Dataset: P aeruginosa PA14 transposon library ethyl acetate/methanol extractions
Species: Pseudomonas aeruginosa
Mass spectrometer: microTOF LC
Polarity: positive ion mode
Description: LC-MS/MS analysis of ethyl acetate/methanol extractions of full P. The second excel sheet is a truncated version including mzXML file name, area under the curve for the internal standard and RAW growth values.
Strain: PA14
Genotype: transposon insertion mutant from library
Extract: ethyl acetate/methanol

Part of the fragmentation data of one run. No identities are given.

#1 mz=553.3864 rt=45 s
147.076 : 1241
183.156 : 2445
203.100 : 1715
211.143 : 2883
212.109 : 1313
216.101 : 1241
229.156 : 2517
244.132 : 10000
281.170 : 1241
310.219 : 1715

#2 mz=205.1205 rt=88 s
115.060 : 3430
116.065 : 2212
117.061 : 6665
118.069 : 6250
142.069 : 2629
143.078 : 5771
144.082 : 4614
146.066 : 10000
147.068 : 3076
170.064 : 2756

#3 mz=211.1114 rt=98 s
142.079 : 413
154.076 : 551
168.076 : 10000
169.074 : 1214
182.088 : 1001
183.095 : 3668
183.797 : 401
184.099 : 438
196.066 : 3842
197.075 : 1803

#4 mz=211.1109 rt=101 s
123.097 : 740
131.072 : 620
154.107 : 844
168.073 : 10000
169.079 : 1635
182.090 : 775
183.100 : 2925
184.095 : 1085
196.067 : 4543
197.073 : 1153

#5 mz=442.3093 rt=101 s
70.070 : 1120
86.100 : 2500
173.131 : 1560
186.173 : 1080
213.095 : 1160
230.120 : 10000
231.123 : 1080
233.073 : 1340
244.136 : 4021
245.133 : 840

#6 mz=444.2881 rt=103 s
130.052 : 864
147.080 : 2297
150.880 : 754
173.136 : 2151
213.093 : 1323
227.106 : 1617
228.116 : 809
230.118 : 3254
244.135 : 10000
245.147 : 1195

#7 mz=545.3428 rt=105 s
119.085 : 1384
195.083 : 1436
199.110 : 1025
215.145 : 10000
230.118 : 3623
270.112 : 854
315.133 : 889
316.191 : 1248
331.169 : 923
527.293 : 940

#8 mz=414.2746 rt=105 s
115.092 : 759
120.089 : 733
130.052 : 1361
147.080 : 3560
213.129 : 2278
227.105 : 2146
244.133 : 10000
245.135 : 1649
273.106 : 759
354.408 : 1073

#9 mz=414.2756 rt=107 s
130.053 : 3281
143.129 : 1382
147.083 : 5439
171.155 : 760
213.131 : 1071
214.129 : 1191
227.111 : 1589
244.134 : 10000
245.136 : 1641
328.107 : 656

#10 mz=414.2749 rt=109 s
70.070 : 3198
116.077 : 919
130.058 : 867
143.123 : 986
147.079 : 5444
213.124 : 2041
227.112 : 1327
230.153 : 681
244.134 : 10000
245.136 : 1224

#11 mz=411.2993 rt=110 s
70.070 : 2196
116.076 : 2593
154.108 : 847
157.969 : 926
158.097 : 847
169.144 : 820
171.152 : 1825
213.128 : 10000
244.130 : 2778
329.148 : 926

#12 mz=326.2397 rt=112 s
86.100 : 1058
116.072 : 1058
140.090 : 864
141.101 : 1031
172.049 : 2201
173.093 : 1337
183.148 : 1142
190.028 : 864
211.149 : 1449
213.131 : 10000

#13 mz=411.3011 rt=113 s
70.070 : 1107
72.082 : 541
116.075 : 1168
171.151 : 858
172.151 : 280
199.144 : 341
213.128 : 10000
214.131 : 1362
215.129 : 334
312.195 : 286

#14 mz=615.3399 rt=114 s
129.110 : 988
181.094 : 687
205.101 : 1038
222.129 : 963
240.137 : 787
247.116 : 10000
248.124 : 1238
286.138 : 800
351.172 : 2075
369.180 : 2125

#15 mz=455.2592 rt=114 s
129.109 : 1069
156.076 : 1276
158.097 : 931
199.132 : 931
215.148 : 10000
216.185 : 966
261.714 : 1241
282.155 : 1138
309.120 : 931
350.124 : 966

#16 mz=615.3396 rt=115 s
129.108 : 912
195.095 : 611
222.127 : 1462
229.160 : 731
240.136 : 1512
247.117 : 10000
248.117 : 902
286.150 : 742
333.149 : 922
369.184 : 1353

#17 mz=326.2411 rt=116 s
70.069 : 1815
86.100 : 986
116.073 : 1565
138.036 : 673
165.106 : 657
181.106 : 641
190.037 : 1283
213.129 : 10000
214.133 : 1799
229.161 : 829

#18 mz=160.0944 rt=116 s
91.061 : 2617
95.051 : 3272
106.079 : 2990
117.062 : 10000
118.077 : 3272
120.047 : 2990
133.050 : 2804
145.058 : 2990
146.050 : 2617
158.057 : 2523

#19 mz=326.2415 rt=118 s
70.069 : 2126
86.100 : 891
98.065 : 991
116.077 : 1337
134.015 : 646
146.034 : 991
183.153 : 1322
213.129 : 10000
214.130 : 1638
215.147 : 920

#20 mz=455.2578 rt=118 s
84.048 : 1128
136.081 : 696
153.136 : 663
155.082 : 597
167.084 : 2438
181.111 : 862
195.083 : 1609
215.144 : 10000
216.142 : 1924
292.139 : 597

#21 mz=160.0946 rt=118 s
77.043 : 10000
92.061 : 2124
109.040 : 2877
115.062 : 1781
116.058 : 1781
117.065 : 4180
118.065 : 3015
129.058 : 1849
132.049 : 1986
142.072 : 3562

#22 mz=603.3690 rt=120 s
136.080 : 1602
147.082 : 1213
169.138 : 2415
197.134 : 2439
233.132 : 1748
244.135 : 10000
245.139 : 1407
261.127 : 1080
407.205 : 898
441.236 : 789

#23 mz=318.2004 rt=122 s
70.069 : 3069
84.087 : 1864
147.115 : 2034
153.106 : 3271
181.105 : 3728
203.127 : 1526
227.122 : 4543
244.171 : 2542
300.177 : 10000
301.175 : 2085

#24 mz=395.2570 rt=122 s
70.070 : 1270
110.075 : 6943
155.097 : 8677
191.102 : 1166
217.120 : 4377
223.158 : 1477
248.119 : 1581
249.104 : 6294
266.128 : 10000
363.186 : 2098

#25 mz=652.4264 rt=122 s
208.113 : 1398
209.098 : 1150
217.124 : 4153
276.178 : 1063
314.178 : 10000
315.179 : 1479
321.199 : 1687
322.183 : 1814
339.208 : 2380
419.230 : 994

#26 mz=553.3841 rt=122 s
86.100 : 1329
147.082 : 1214
167.086 : 1483
183.154 : 1580
198.121 : 1079
211.148 : 2717
213.099 : 1503
244.133 : 10000
310.211 : 1137
326.187 : 1060

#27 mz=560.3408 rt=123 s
86.100 : 648
120.078 : 679
169.099 : 710
199.112 : 725
203.107 : 4104
217.123 : 10000
231.105 : 4460
244.133 : 849
330.203 : 679
412.222 : 602

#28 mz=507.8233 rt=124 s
155.096 : 2391
217.123 : 10000
235.121 : 3423
266.128 : 4077
314.177 : 4729
328.193 : 1837
346.160 : 2629
363.180 : 3489
473.225 : 2391
474.214 : 2098

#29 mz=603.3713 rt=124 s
147.081 : 840
169.140 : 789
197.134 : 1688
233.134 : 555
244.135 : 10000
245.137 : 756
261.131 : 543
360.197 : 699
407.196 : 967
504.251 : 585

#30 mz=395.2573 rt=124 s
70.071 : 3816
110.078 : 9780
155.098 : 8926
156.100 : 2617
183.159 : 2177
217.122 : 5645
249.102 : 5962
266.132 : 10000
296.166 : 2208
339.209 : 2429

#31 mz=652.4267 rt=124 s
195.116 : 1086
207.107 : 1052
208.113 : 1437
217.122 : 4756
296.166 : 1075
314.178 : 10000
315.185 : 1320
322.184 : 1378
339.206 : 2219
634.353 : 2465

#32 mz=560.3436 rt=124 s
86.100 : 341
168.071 : 396
203.107 : 3545
217.124 : 10000
218.126 : 696
231.103 : 4580
232.106 : 701
245.112 : 288
314.176 : 486
330.211 : 539

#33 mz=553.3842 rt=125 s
183.156 : 1965
201.127 : 873
211.148 : 3069
212.109 : 1780
213.095 : 1037
227.110 : 1048
229.158 : 1037
244.135 : 10000
245.136 : 1648
266.136 : 731

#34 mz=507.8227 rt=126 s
70.069 : 1600
110.074 : 1422
217.122 : 10000
235.124 : 1794
266.131 : 3538
314.178 : 5649
345.170 : 1415
346.157 : 1958
363.179 : 3887
474.211 : 1869

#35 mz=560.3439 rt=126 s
70.070 : 1290
159.087 : 512
203.109 : 1930
217.123 : 10000
218.124 : 1514
231.103 : 4883
245.118 : 2228
330.219 : 789
489.235 : 608
522.335 : 533

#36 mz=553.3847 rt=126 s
70.070 : 478
147.080 : 826
169.136 : 861
183.153 : 908
211.151 : 2384
212.111 : 1052
229.157 : 758
244.135 : 10000
245.140 : 1113
310.218 : 806

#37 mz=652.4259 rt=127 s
181.103 : 1230
208.113 : 1788
217.122 : 3423
276.176 : 1443
314.176 : 10000
315.181 : 1481
322.181 : 1481
339.215 : 2135
634.354 : 2039
635.358 : 1346

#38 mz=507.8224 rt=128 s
155.098 : 3372
191.084 : 7363
208.114 : 3140
213.130 : 4341
217.124 : 6782
235.126 : 3682
314.171 : 10000
328.181 : 4302
329.176 : 3218
363.187 : 8486

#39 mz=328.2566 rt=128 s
70.070 : 4102
120.047 : 839
167.124 : 933
173.045 : 1189
183.162 : 2051
197.140 : 816
215.142 : 10000
216.148 : 3333
229.161 : 7974
245.144 : 862

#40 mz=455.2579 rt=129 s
110.074 : 1210
181.105 : 10000
183.116 : 5298
198.126 : 1256
209.096 : 5298
211.146 : 1187
229.129 : 1438
230.128 : 1530
245.129 : 1141
338.134 : 1324

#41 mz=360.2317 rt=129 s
70.073 : 1153
112.090 : 1182
120.089 : 1700
157.017 : 1009
180.124 : 1326
199.105 : 980
201.110 : 1268
217.136 : 1153
229.161 : 10000
247.122 : 1124

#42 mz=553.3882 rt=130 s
147.081 : 1283
183.154 : 1272
197.131 : 252
211.150 : 1962
227.107 : 716
244.135 : 10000
245.138 : 942
310.217 : 662
343.203 : 353
440.250 : 304

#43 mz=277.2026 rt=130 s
70.069 : 10000
84.049 : 3506
86.099 : 2524
147.081 : 4229
169.140 : 6519
183.155 : 9673
184.156 : 2430
211.146 : 8457
227.104 : 2852
244.136 : 4790

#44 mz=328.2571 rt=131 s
86.096 : 870
98.063 : 1051
119.050 : 634
169.143 : 724
215.144 : 10000
216.154 : 2283
223.119 : 761
224.053 : 724
226.138 : 616
229.157 : 2211

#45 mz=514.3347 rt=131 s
70.070 : 1573
155.084 : 2527
187.076 : 2224
197.132 : 2255
243.137 : 4434
256.134 : 4402
284.131 : 7109
318.172 : 1907
415.222 : 10000
416.218 : 1649

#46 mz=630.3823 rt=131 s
129.104 : 722
217.123 : 933
227.101 : 752
244.136 : 10000
245.137 : 1624
284.133 : 646
314.172 : 812
369.194 : 752
391.191 : 1173
392.203 : 737

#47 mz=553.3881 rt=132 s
70.069 : 787
72.085 : 436
147.080 : 928
183.155 : 1294
211.150 : 2598
229.156 : 503
244.134 : 10000
245.136 : 835
292.204 : 503
310.216 : 658

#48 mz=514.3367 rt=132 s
127.090 : 1892
155.085 : 3645
169.143 : 2084
187.072 : 1753
197.136 : 2744
229.154 : 2274
243.136 : 4131
261.153 : 1562
284.129 : 10000
415.224 : 8540

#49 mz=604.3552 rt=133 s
136.080 : 4482
169.139 : 4895
197.134 : 5986
227.109 : 6074
233.134 : 5449
261.129 : 10000
326.176 : 8672
360.198 : 2382
441.236 : 3252
489.236 : 6826

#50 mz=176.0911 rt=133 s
91.060 : 674
92.055 : 629
118.072 : 674
120.050 : 2720
130.069 : 4539
156.841 : 966
158.069 : 1843
159.072 : 10000
160.077 : 2786
174.099 : 607

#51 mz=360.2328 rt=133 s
70.070 : 4558
86.103 : 1068
112.076 : 989
152.033 : 938
181.102 : 1719
213.113 : 938
223.100 : 1042
229.162 : 10000
231.169 : 989
247.110 : 1641

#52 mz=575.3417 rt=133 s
70.069 : 1949
198.123 : 1836
216.103 : 2373
217.135 : 6665
234.112 : 2401
245.133 : 8589
331.166 : 5933
428.217 : 10000
430.216 : 1892
470.232 : 2739

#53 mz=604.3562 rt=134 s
136.082 : 4517
169.139 : 7441
197.133 : 6235
227.108 : 7285
233.134 : 8447
261.129 : 10000
262.136 : 2391
326.176 : 7480
360.197 : 3267
489.241 : 6152

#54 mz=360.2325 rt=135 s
70.071 : 1124
104.058 : 1390
173.126 : 350
181.104 : 709
183.152 : 801
185.116 : 424
217.135 : 424
229.161 : 10000
230.162 : 2734
263.141 : 626

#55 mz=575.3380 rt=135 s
70.065 : 1521
198.130 : 1659
217.136 : 8594
245.133 : 8804
314.141 : 2673
323.173 : 1752
331.167 : 6846
332.181 : 1636
428.220 : 10000
429.229 : 1636

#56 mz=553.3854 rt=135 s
147.079 : 1367
183.153 : 2366
211.149 : 2520
212.110 : 1475
213.111 : 1075
229.160 : 2335
230.120 : 1859
244.133 : 10000
245.131 : 2043
440.255 : 1213

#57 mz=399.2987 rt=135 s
70.070 : 1440
110.078 : 1333
130.071 : 826
155.098 : 987
185.096 : 800
199.069 : 853
229.160 : 10000
230.160 : 826
268.147 : 826
333.137 : 1093

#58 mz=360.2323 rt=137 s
70.068 : 1714
104.057 : 1070
181.101 : 637
183.154 : 953
184.154 : 256
201.107 : 381
229.160 : 10000
230.165 : 1541
263.138 : 343
312.202 : 460

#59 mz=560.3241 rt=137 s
120.085 : 621
141.109 : 1364
169.102 : 3083
170.097 : 498
217.138 : 628
245.119 : 10000
246.121 : 573
298.162 : 556
316.170 : 485
392.186 : 829

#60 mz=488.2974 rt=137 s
120.086 : 1663
147.080 : 1095
211.142 : 1747
217.137 : 7324
218.142 : 2546
233.128 : 1137
244.134 : 10000
245.134 : 4717
341.187 : 7959
342.194 : 1327

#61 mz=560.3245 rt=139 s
120.089 : 809
141.106 : 1159
169.101 : 2996
170.104 : 384
217.141 : 296
245.118 : 10000
246.127 : 851
298.164 : 342
316.170 : 825
392.186 : 741

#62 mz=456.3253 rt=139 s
115.093 : 3372
197.131 : 6479
198.130 : 3579
226.124 : 10000
242.155 : 5117
243.142 : 3254
260.163 : 5234
340.195 : 3196
357.220 : 4763
358.217 : 2988

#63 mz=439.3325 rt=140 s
137.072 : 1653
155.082 : 1440
181.079 : 1694
183.155 : 6440
199.069 : 1526
211.149 : 7373
229.162 : 10000
241.051 : 1356
315.150 : 1864
326.210 : 9448

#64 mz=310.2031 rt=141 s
70.070 : 6182
84.085 : 2898
104.058 : 2617
120.085 : 5322
147.116 : 3433
209.133 : 2939
217.141 : 6865
226.158 : 2510
244.168 : 10000
300.176 : 3369

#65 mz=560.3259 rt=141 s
70.070 : 1432
120.088 : 1674
141.107 : 2244
169.102 : 3347
217.140 : 1190
219.134 : 561
245.120 : 10000
246.122 : 1324
316.170 : 735
392.189 : 793

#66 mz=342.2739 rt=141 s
84.048 : 1489
86.100 : 2910
169.143 : 733
183.153 : 778
202.111 : 733
227.107 : 1355
229.161 : 10000
230.164 : 2000
256.114 : 756
290.058 : 800

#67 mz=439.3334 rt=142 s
70.070 : 1024
98.066 : 1294
102.048 : 944
183.154 : 4663
211.151 : 6255
213.127 : 2399
229.160 : 10000
230.154 : 2452
326.213 : 4636
340.190 : 1051

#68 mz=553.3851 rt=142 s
70.070 : 1279
167.086 : 1311
183.154 : 1595
211.152 : 1232
212.107 : 4233
229.160 : 10000
309.153 : 1263
325.197 : 1500
326.192 : 1279
440.249 : 2322

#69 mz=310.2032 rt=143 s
70.070 : 1685
84.083 : 1503
120.087 : 2659
130.092 : 1456
147.118 : 3369
217.140 : 3259
226.159 : 1875
244.171 : 10000
245.169 : 1575
300.177 : 2152

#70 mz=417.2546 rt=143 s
120.088 : 1499
127.092 : 5225
155.086 : 10000
156.090 : 1572
217.143 : 640
229.155 : 815
233.093 : 684
244.167 : 568
274.156 : 611
302.153 : 1048

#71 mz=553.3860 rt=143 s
183.155 : 1282
211.148 : 1532
212.113 : 2610
229.160 : 10000
308.164 : 1214
309.151 : 1782
325.192 : 1821
326.188 : 1339
343.203 : 2216
440.257 : 1821

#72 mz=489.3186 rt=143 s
86.102 : 1554
116.073 : 1813
136.080 : 2864
183.154 : 5552
211.150 : 7847
212.157 : 1246
233.132 : 10000
261.131 : 3965
279.140 : 3123
376.196 : 1343

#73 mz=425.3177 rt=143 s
70.070 : 1162
116.076 : 1578
169.138 : 7393
183.154 : 4277
197.135 : 4670
198.135 : 1448
211.148 : 10000
215.141 : 1908
310.218 : 2346
312.192 : 2106

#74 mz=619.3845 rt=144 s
104.054 : 1043
120.085 : 2515
201.114 : 1493
226.155 : 1248
229.107 : 1942
244.172 : 10000
245.142 : 2147
376.179 : 2598
377.174 : 1084
391.243 : 1370

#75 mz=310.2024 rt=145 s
70.069 : 5776
104.056 : 2439
120.084 : 2457
130.092 : 1219
147.119 : 2776
217.135 : 2646
218.143 : 1257
226.156 : 2515
244.172 : 10000
300.178 : 2720

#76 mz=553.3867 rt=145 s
183.154 : 843
211.149 : 1650
212.108 : 2761
229.160 : 10000
230.162 : 1068
309.150 : 1512
325.191 : 1196
326.182 : 962
343.201 : 787
440.253 : 1293

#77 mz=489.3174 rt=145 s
70.069 : 1274
136.081 : 6792
183.154 : 5713
211.148 : 9648
212.155 : 1417
233.134 : 10000
234.132 : 1582
261.129 : 8032
279.142 : 4263
376.190 : 1318

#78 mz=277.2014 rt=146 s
70.066 : 2251
86.102 : 4119
153.073 : 1279
167.088 : 10000
183.156 : 3887
184.121 : 1125
195.081 : 3606
196.079 : 1074
211.153 : 2455
212.106 : 4604

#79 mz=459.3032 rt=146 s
98.063 : 619
166.087 : 502
169.138 : 2032
196.121 : 829
197.130 : 1787
263.145 : 10000
264.142 : 643
324.136 : 502
360.198 : 5024
361.205 : 2091

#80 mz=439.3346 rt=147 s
70.070 : 420
86.099 : 1255
98.065 : 578
126.060 : 371
183.155 : 3618
211.150 : 2695
229.160 : 10000
230.163 : 780
326.215 : 5654
327.215 : 1440

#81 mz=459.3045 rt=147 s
70.070 : 634
169.138 : 3369
170.143 : 574
195.114 : 529
197.132 : 1208
263.144 : 10000
264.145 : 1412
348.197 : 869
360.196 : 6357
361.202 : 1488

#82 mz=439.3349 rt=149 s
70.071 : 1473
86.102 : 959
126.055 : 504
183.154 : 3179
184.156 : 591
211.149 : 2639
229.160 : 10000
230.163 : 1239
326.213 : 6704
327.217 : 956

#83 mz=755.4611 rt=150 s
184.109 : 1114
212.105 : 5117
226.123 : 1282
229.160 : 10000
230.157 : 938
316.157 : 1326
326.187 : 964
355.165 : 1212
440.254 : 7178
441.254 : 2634

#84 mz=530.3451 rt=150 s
188.082 : 984
217.143 : 1277
229.160 : 10000
230.157 : 958
245.130 : 1011
284.132 : 1304
286.184 : 1968
302.156 : 2288
383.230 : 1862
438.245 : 1144

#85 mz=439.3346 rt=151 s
70.069 : 1431
86.100 : 1609
116.074 : 836
183.152 : 6235
184.156 : 898
211.150 : 4302
229.160 : 10000
230.161 : 1091
326.212 : 6841
327.214 : 1483

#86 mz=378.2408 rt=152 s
70.069 : 2690
86.101 : 2849
157.062 : 2903
167.088 : 5542
184.107 : 2612
195.080 : 2744
212.109 : 10000
229.159 : 9893
298.147 : 2639
309.151 : 4116

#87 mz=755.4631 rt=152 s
167.089 : 743
184.112 : 1487
212.108 : 7227
229.161 : 10000
230.163 : 1183
316.154 : 1389
354.168 : 501
413.203 : 525
440.255 : 6089
441.254 : 1447

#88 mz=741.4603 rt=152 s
155.088 : 1793
183.157 : 2091
211.147 : 1554
230.117 : 10000
252.143 : 2830
337.229 : 2112
365.224 : 1873
399.209 : 1375
484.293 : 4502
512.287 : 6294

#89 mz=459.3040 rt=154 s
70.068 : 1384
98.065 : 1068
169.141 : 2622
197.136 : 1606
263.143 : 10000
264.145 : 1311
348.181 : 782
360.199 : 7451
361.196 : 1935
364.222 : 1194

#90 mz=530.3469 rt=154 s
120.085 : 1538
127.094 : 1742
155.084 : 3530
217.137 : 2059
229.161 : 10000
270.175 : 792
286.174 : 1018
383.224 : 1991
393.223 : 792
443.224 : 883

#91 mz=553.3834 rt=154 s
195.221 : 1394
200.143 : 1367
228.144 : 2360
229.161 : 9868
230.166 : 1046
248.139 : 1019
286.087 : 1019
326.211 : 10000
414.165 : 1099
440.246 : 1367

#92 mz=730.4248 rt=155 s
129.105 : 695
147.120 : 1025
215.081 : 718
217.139 : 2050
226.156 : 1287
244.171 : 10000
245.174 : 1447
340.137 : 1355
488.287 : 2107
489.304 : 706

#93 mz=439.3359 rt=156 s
70.071 : 1431
86.101 : 1200
116.076 : 1283
183.155 : 10000
184.156 : 934
211.150 : 9922
212.151 : 1234
229.160 : 3372
324.234 : 702
326.214 : 1599

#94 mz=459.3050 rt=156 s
70.070 : 916
169.140 : 3337
197.132 : 1951
217.143 : 916
251.130 : 825
263.145 : 10000
264.147 : 2395
360.197 : 7852
361.201 : 1492
364.225 : 2120

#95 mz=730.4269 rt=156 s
147.118 : 817
215.088 : 530
217.139 : 1913
218.141 : 452
226.161 : 1823
244.171 : 10000
245.168 : 1009
257.104 : 571
340.137 : 1749
488.291 : 1740

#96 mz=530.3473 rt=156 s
127.091 : 1799
155.084 : 3232
217.139 : 1598
229.160 : 10000
230.161 : 591
245.132 : 742
275.154 : 528
286.182 : 2490
370.179 : 579
383.234 : 3108

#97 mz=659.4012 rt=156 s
120.086 : 1058
141.108 : 2639
169.103 : 3745
199.113 : 2417
227.109 : 3792
228.108 : 995
229.122 : 1470
344.188 : 10000
345.188 : 1754
491.254 : 1295

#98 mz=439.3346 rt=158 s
70.071 : 1771
86.102 : 603
116.076 : 1105
183.154 : 10000
184.156 : 1019
211.150 : 9233
212.149 : 964
229.161 : 4094
324.236 : 591
326.214 : 2179

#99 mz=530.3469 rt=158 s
70.071 : 778
120.086 : 818
155.086 : 2656
217.141 : 2585
229.160 : 10000
245.132 : 1344
286.183 : 794
337.236 : 786
383.236 : 1746
384.241 : 731

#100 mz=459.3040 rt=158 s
98.066 : 986
169.140 : 3474
195.116 : 1066
197.131 : 3184
217.111 : 598
229.158 : 679
263.144 : 10000
264.152 : 1615
317.742 : 614
360.193 : 6040

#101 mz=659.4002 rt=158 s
141.107 : 1583
169.102 : 2388
199.111 : 1067
217.139 : 792
227.107 : 2469
229.123 : 1235
316.175 : 873
344.186 : 10000
345.184 : 2043
491.256 : 1157

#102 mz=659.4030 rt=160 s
120.087 : 967
141.106 : 1422
169.102 : 2080
199.112 : 1427
217.140 : 933
227.108 : 3958
229.124 : 1237
344.188 : 10000
345.191 : 1703
491.252 : 1133

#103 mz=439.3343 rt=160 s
70.070 : 792
116.078 : 886
183.154 : 10000
184.158 : 923
211.150 : 8135
212.151 : 839
229.159 : 4595
324.235 : 773
326.211 : 2461
327.217 : 801

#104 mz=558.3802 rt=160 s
72.085 : 610
171.156 : 729
199.146 : 619
263.145 : 6431
264.147 : 1084
326.217 : 464
327.217 : 583
360.197 : 10000
361.193 : 1384
362.202 : 701

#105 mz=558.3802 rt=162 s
98.063 : 543
171.154 : 615
183.152 : 579
213.129 : 1170
263.143 : 10000
264.143 : 1700
326.214 : 869
360.195 : 9531
361.206 : 1194
398.185 : 591

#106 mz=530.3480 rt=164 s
127.091 : 1257
155.085 : 2544
217.137 : 945
229.160 : 10000
230.163 : 703
245.133 : 804
252.143 : 571
284.144 : 734
286.184 : 1578
383.235 : 1288

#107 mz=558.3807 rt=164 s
171.152 : 751
201.125 : 675
215.081 : 613
263.144 : 10000
264.144 : 1841
337.218 : 644
360.197 : 9878
361.201 : 2500
362.200 : 1273
545.762 : 613

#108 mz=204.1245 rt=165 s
116.058 : 900
130.076 : 967
131.072 : 1133
132.052 : 1133
147.068 : 1234
159.074 : 10000
160.076 : 1166
161.082 : 1033
179.058 : 1067
202.131 : 4900

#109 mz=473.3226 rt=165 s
110.999 : 606
143.122 : 623
191.084 : 505
199.087 : 1128
217.137 : 1212
218.134 : 606
229.159 : 10000
240.142 : 522
245.133 : 707
247.060 : 623

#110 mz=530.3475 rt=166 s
70.070 : 524
127.091 : 1708
155.085 : 3125
217.138 : 597
229.159 : 10000
230.167 : 867
284.143 : 650
286.178 : 603
302.150 : 628
383.230 : 870

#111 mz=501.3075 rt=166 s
70.070 : 2676
136.082 : 1624
155.086 : 2776
183.153 : 2280
213.094 : 3372
217.139 : 3235
229.098 : 2849
230.120 : 10000
245.132 : 1573
337.231 : 2876

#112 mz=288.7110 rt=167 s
70.070 : 1545
83.070 : 883
86.101 : 934
110.076 : 10000
116.072 : 815
165.901 : 696
178.138 : 9609
223.162 : 2700
251.154 : 3225
252.162 : 798

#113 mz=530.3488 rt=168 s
70.071 : 445
127.092 : 2177
155.087 : 2297
217.138 : 297
229.160 : 10000
230.161 : 1075
274.161 : 360
284.145 : 685
302.155 : 370
376.230 : 411

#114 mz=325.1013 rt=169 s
97.012 : 848
101.033 : 848
143.099 : 986
144.052 : 826
146.032 : 3440
172.046 : 6309
180.053 : 917
190.035 : 10000
191.040 : 1078
220.111 : 1032

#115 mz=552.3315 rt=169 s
116.086 : 844
126.064 : 1017
183.153 : 1489
213.124 : 844
229.161 : 4641
296.135 : 1042
324.136 : 1017
342.149 : 2456
439.199 : 10000
440.194 : 1116

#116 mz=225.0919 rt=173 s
146.088 : 641
152.055 : 689
153.057 : 570
179.064 : 10000
180.065 : 1805
181.078 : 570
196.094 : 807
197.077 : 713
207.061 : 3728
208.063 : 1876

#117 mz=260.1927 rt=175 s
130.074 : 3200
159.074 : 4500
162.057 : 2200
172.074 : 2301
175.071 : 5602
176.073 : 3801
186.095 : 2900
188.073 : 10000
242.155 : 2000
258.158 : 2500

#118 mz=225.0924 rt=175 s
117.982 : 622
119.956 : 815
152.049 : 1716
170.065 : 622
171.064 : 923
178.041 : 558
179.065 : 10000
180.068 : 1395
207.060 : 7188
208.066 : 1052
